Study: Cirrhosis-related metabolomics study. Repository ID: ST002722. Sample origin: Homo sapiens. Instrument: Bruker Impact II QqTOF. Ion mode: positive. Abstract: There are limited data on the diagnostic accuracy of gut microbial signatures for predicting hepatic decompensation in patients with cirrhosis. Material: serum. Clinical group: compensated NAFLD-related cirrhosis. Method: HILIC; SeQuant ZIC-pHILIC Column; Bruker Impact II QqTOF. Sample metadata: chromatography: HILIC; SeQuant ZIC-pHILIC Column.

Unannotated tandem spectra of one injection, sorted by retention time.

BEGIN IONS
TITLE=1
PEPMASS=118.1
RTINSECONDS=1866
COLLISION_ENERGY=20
72.1 100
END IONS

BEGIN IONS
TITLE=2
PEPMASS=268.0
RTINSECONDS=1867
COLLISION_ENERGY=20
197.0 14
224.0 54
242.0 67
251.0 100
252.0 25
END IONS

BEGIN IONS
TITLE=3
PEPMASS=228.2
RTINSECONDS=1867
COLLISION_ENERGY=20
67.1 47
81.1 49
83.1 33
95.1 100
109.1 57
END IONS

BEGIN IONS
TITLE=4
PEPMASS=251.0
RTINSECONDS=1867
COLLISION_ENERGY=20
197.0 63
224.0 100
242.0 67
251.0 34
END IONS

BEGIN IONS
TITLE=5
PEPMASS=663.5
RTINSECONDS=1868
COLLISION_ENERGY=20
663.5 100
END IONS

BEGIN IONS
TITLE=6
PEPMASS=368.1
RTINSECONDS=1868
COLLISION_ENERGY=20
72.1 100
118.1 77
END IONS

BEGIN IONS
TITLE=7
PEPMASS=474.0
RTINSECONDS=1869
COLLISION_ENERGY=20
465.0 92
474.0 100
END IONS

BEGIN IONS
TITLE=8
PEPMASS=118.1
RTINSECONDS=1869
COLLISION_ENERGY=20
72.1 100
END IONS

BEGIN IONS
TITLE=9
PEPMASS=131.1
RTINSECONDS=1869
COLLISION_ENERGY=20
86.1 100
END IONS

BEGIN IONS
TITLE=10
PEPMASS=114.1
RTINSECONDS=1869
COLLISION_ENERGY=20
70.1 61
114.1 100
END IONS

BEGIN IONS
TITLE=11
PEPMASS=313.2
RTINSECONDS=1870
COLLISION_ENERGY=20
91.1 100
149.0 35
279.2 30
END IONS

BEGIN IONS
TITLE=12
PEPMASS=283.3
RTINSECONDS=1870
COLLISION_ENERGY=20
265.0 100
END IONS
